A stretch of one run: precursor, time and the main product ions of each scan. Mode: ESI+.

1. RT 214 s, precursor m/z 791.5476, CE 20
89.0599[327]
101.0605[79]
103.0760[194]
115.1118[92]
133.0854[287]
147.1002[175]
177.1113[127]
191.1277[102]
333.1460[999]
334.1483[155]

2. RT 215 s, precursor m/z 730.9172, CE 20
87.0811[249]
89.0598[999]
103.0751[526]
117.0921[232]
133.0854[634]
147.1013[348]
177.1105[282]
191.1268[246]
238.0908[228]
333.1448[201]

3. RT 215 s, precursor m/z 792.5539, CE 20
89.0602[289]
101.0962[80]
103.0762[244]
133.0854[248]
147.1017[124]
177.1126[140]
191.1277[85]
238.0916[87]
333.1452[999]
334.1487[195]

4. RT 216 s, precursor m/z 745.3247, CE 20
87.0808[156]
89.0603[611]
103.0769[257]
133.0847[372]
147.1010[250]
177.1121[131]
191.1278[141]
205.1418[115]
333.1455[999]
334.1471[244]

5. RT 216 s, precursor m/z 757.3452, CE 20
87.0805[244]
89.0600[999]
101.0606[212]
103.0754[424]
133.0854[698]
147.1010[412]
177.1114[291]
191.1255[178]
238.0880[164]
333.1437[217]

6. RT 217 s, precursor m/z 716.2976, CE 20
87.0447[163]
89.0600[999]
103.0758[333]
117.0906[145]
133.0854[770]
147.1009[380]
177.1104[293]
191.1266[276]
238.0882[225]
333.1441[324]

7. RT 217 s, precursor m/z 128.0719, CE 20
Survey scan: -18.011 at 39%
126.0921[999]

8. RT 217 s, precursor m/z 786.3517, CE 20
87.0809[248]
89.0601[999]
103.0757[620]
115.1110[160]
133.0854[707]
147.1011[434]
177.1107[254]
191.1265[274]
205.1430[183]
333.1438[616]

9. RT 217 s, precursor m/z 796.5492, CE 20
87.0459[202]
87.0809[220]
89.0601[999]
101.0616[207]
103.0754[368]
133.0858[609]
147.1008[540]
177.1096[249]
191.1282[224]
333.1445[776]

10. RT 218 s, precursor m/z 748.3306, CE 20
87.0443[197]
87.0814[222]
89.0598[999]
103.0759[668]
133.0854[797]
147.1018[434]
177.1118[318]
191.1262[248]
205.1417[180]
333.1440[421]

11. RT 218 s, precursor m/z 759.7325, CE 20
87.0805[155]
89.0602[999]
101.0955[152]
103.0758[416]
133.0860[536]
147.1014[250]
177.1128[217]
191.1259[155]
205.1424[157]
238.0895[155]

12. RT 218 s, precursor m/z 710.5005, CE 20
73.0288[150]
87.0808[291]
89.0602[999]
101.0978[182]
103.0762[360]
115.1114[146]
133.0855[764]
147.1015[335]
191.1276[210]
333.1461[317]

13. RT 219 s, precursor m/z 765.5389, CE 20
87.0441[90]
87.0807[93]
89.0600[389]
101.0595[80]
103.0764[164]
133.0851[250]
147.1013[171]
191.1274[114]
333.1454[999]
334.1479[182]

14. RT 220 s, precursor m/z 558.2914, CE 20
89.0593[109]
329.2114[98]
333.1465[96]
347.2227[999]
348.2256[236]

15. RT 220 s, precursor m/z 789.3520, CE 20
87.0811[154]
89.0601[564]
101.0604[133]
101.0966[145]
103.0758[306]
133.0853[336]
147.1011[228]
177.1115[147]
333.1449[999]
334.1497[145]

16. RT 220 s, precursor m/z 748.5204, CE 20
87.0449[235]
89.0602[999]
101.0596[252]
103.0759[487]
133.0852[612]
147.1009[383]
177.1112[236]
191.1263[279]
333.1463[351]
748.5232[200]

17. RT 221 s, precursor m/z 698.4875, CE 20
87.0812[192]
89.0603[999]
101.0968[180]
103.0758[581]
133.0858[793]
147.1014[472]
177.1102[225]
191.1266[281]
205.1426[162]
238.0893[305]

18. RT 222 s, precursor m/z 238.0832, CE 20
70.0287[114]
86.0068[155]
86.9905[114]
88.0398[383]
107.0863[465]
119.0854[232]
134.0963[999]
135.0995[117]
145.0879[203]
192.0829[223]

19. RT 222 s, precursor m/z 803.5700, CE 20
87.0807[210]
89.0603[999]
101.0599[189]
103.0755[356]
133.0851[688]
145.1212[175]
147.1003[365]
177.1104[349]
191.1263[307]
803.5630[168]

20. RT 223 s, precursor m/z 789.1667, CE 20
87.0808[186]
89.0601[480]
101.0601[128]
103.0761[290]
133.0853[406]
147.1010[203]
159.1366[137]
177.1135[153]
191.1275[189]
333.1461[999]

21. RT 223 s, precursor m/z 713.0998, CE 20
89.0602[999]
101.0605[128]
101.0973[235]
103.0755[489]
133.0862[672]
147.1011[382]
161.1166[124]
177.1115[268]
191.1267[257]
333.1437[131]

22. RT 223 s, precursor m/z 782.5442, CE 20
89.0601[999]
101.0970[195]
103.0764[547]
133.0856[785]
145.1205[199]
147.1006[461]
161.1172[186]
177.1125[275]
191.1267[188]
333.1452[265]

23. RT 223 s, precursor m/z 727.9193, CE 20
89.0601[999]
101.0601[212]
103.0762[472]
131.1067[179]
133.0853[746]
145.1219[190]
147.1005[379]
177.1117[252]
191.1267[282]
333.1450[245]

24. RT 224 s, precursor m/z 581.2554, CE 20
89.0606[156]
238.0886[208]
253.0963[293]
295.1089[999]
296.1116[208]
297.1240[466]
299.1397[131]
333.1460[166]
466.2980[193]
537.2510[194]

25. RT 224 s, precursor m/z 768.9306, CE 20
89.0604[334]
101.0601[75]
101.0965[66]
103.0757[146]
133.0851[236]
147.1005[132]
191.1271[103]
205.1423[72]
333.1449[999]
334.1494[141]

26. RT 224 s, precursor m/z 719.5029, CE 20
87.0443[160]
89.0602[999]
103.0759[528]
117.0905[159]
133.0856[611]
147.1012[267]
177.1119[214]
191.1274[188]
238.0906[155]
333.1435[171]

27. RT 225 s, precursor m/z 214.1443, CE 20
170.0782[999]

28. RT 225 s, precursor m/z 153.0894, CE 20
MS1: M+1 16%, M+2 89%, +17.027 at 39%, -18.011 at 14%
67.0294[172]
70.0650[237]
82.0652[438]
100.0763[334]
109.0762[999]
128.0707[560]

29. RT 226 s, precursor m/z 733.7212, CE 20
87.0809[195]
89.0599[999]
103.0766[484]
117.0903[161]
133.0850[719]
145.1213[224]
147.1007[382]
159.1366[172]
177.1107[186]
191.1269[291]

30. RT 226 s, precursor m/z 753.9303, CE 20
87.0808[190]
89.0603[999]
101.0605[250]
103.0758[551]
133.0855[809]
145.1225[181]
147.1003[406]
177.1124[323]
191.1284[251]
205.1435[187]

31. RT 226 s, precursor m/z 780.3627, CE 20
87.0807[291]
89.0601[999]
103.0758[509]
115.1116[217]
133.0847[995]
147.1015[483]
161.1168[223]
177.1099[324]
191.1262[328]
333.1450[318]

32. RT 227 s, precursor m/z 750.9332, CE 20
87.0444[133]
89.0601[999]
101.0967[147]
103.0762[470]
133.0855[580]
145.1219[124]
147.1005[376]
177.1111[206]
191.1268[219]
205.1435[159]

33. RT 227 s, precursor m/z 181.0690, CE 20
138.0647[349]
181.0709[999]

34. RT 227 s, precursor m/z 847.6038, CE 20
89.0600[999]
103.0756[446]
115.1131[214]
133.0855[770]
147.1005[328]
159.1357[253]
177.1104[249]
333.1436[624]
393.2441[303]
575.5070[252]

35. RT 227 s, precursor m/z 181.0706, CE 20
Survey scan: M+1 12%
138.0673[280]
181.0721[999]

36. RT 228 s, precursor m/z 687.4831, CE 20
87.0449[174]
87.0813[186]
89.0605[999]
101.0605[171]
103.0756[352]
133.0860[611]
147.1022[245]
177.1112[248]
191.1280[300]
238.0882[171]

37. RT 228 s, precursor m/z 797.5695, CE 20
87.0804[259]
89.0602[999]
103.0762[496]
115.1114[271]
117.0916[283]
133.0847[880]
147.1002[550]
177.1128[285]
191.1265[280]
333.1459[278]

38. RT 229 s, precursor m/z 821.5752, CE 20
89.0597[999]
101.0973[312]
103.0759[665]
115.1119[206]
133.0853[730]
147.1006[433]
161.1163[197]
177.1110[376]
191.1265[296]
205.1440[242]

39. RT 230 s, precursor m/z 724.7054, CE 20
87.0445[140]
89.0603[999]
101.0603[188]
103.0761[472]
133.0850[562]
145.1225[148]
147.1012[302]
177.1112[195]
191.1272[210]
333.1437[207]

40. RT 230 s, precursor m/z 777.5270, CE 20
87.0446[286]
89.0604[999]
101.0969[244]
103.0755[571]
117.0908[217]
133.0855[740]
147.1003[460]
177.1114[308]
191.1265[345]
238.0880[218]

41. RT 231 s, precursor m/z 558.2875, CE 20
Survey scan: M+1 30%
165.0897[83]
329.2140[118]
330.2138[50]
347.2225[999]
348.2266[223]
558.2916[70]

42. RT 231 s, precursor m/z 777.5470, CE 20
87.0805[195]
89.0602[999]
103.0758[508]
117.0916[199]
133.0853[633]
145.1211[197]
147.1010[401]
191.1270[210]
333.1458[193]
777.5507[176]

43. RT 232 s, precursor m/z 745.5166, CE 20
87.0814[292]
89.0599[982]
101.0969[180]
103.0758[551]
133.0850[713]
147.1010[539]
177.1113[242]
191.1270[281]
333.1443[999]
334.1465[255]

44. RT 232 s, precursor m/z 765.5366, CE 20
89.0601[697]
101.0605[135]
101.0974[126]
103.0761[261]
133.0852[404]
147.1008[215]
177.1108[172]
191.1270[259]
333.1457[999]
334.1486[150]

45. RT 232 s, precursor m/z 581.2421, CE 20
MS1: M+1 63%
89.0598[77]
253.0972[127]
295.1084[585]
296.1118[94]
297.1227[235]
341.3054[105]
466.3001[70]
522.2256[100]
537.2497[102]
581.2424[999]

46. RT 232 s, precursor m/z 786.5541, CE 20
87.0812[169]
89.0602[999]
101.0973[188]
103.0757[572]
133.0846[598]
147.1006[367]
177.1120[248]
191.1264[227]
205.1438[175]
333.1472[401]

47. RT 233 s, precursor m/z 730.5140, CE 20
89.0603[999]
101.0608[216]
101.0970[208]
103.0761[613]
117.0908[177]
133.0856[682]
147.1010[430]
177.1115[221]
191.1269[193]
730.5197[224]

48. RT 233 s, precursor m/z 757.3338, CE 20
87.0812[153]
89.0602[999]
101.0602[158]
103.0755[466]
117.0903[179]
133.0847[738]
147.1009[271]
177.1107[254]
191.1263[195]
205.1416[172]

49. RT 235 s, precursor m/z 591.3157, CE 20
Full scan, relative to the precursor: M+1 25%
155.0095[70]
181.0712[999]
182.0732[99]
313.2753[240]
393.2414[247]
394.2440[70]

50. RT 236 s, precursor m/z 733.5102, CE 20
89.0601[999]
101.0600[169]
101.0966[195]
103.0757[580]
133.0851[724]
145.1216[196]
147.1001[368]
159.1371[162]
177.1108[197]
191.1266[246]

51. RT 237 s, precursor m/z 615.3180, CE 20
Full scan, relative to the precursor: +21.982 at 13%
89.0608[58]
155.0095[93]
181.0709[999]
182.0738[81]
263.2355[86]
337.2730[155]
339.2899[92]
341.3063[58]
417.2412[102]
419.2576[82]

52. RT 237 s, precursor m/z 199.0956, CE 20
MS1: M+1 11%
70.0660[999]
91.0541[715]
93.0700[849]
181.0722[849]

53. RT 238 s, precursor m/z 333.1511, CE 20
96.0452[393]
136.0749[583]
148.0743[416]
162.0903[416]
174.0904[580]
190.0855[546]
191.0811[404]
216.1017[526]
231.1116[394]
315.1350[999]

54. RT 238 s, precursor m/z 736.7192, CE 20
87.0445[162]
89.0601[999]
101.0601[199]
103.0763[362]
133.0854[740]
147.1009[217]
159.1372[125]
177.1112[226]
191.1263[204]
301.1188[152]

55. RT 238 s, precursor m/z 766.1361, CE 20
87.0808[111]
89.0604[504]
101.0602[116]
103.0759[264]
133.0850[457]
147.1011[255]
177.1126[147]
191.1274[187]
333.1457[999]
334.1488[221]

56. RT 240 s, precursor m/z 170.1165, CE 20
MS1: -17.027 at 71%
107.0863[999]

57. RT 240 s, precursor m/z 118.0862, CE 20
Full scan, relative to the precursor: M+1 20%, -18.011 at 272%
72.0812[602]
76.0758[999]

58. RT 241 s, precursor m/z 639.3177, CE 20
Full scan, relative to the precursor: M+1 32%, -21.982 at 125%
89.0603[135]
103.0774[67]
133.0849[107]
147.0992[67]
181.0709[999]
182.0738[103]
191.1264[53]
287.2368[75]
361.2764[90]
459.2493[82]

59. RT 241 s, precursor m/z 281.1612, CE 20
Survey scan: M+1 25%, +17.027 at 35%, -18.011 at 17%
103.0402[999]

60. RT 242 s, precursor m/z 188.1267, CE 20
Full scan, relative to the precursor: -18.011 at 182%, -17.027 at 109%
107.0860[999]

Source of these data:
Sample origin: Homo sapiens
Mass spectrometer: Bruker Impact II QqTOF
Preparation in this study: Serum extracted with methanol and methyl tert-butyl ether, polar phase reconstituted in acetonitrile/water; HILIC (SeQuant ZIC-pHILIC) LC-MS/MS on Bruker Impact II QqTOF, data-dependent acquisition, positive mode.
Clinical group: compensated NAFLD-related cirrhosis
Material: serum
Method: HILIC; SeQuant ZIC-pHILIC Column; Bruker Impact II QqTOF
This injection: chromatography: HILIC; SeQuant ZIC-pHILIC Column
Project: Cirrhosis-related metabolomics study
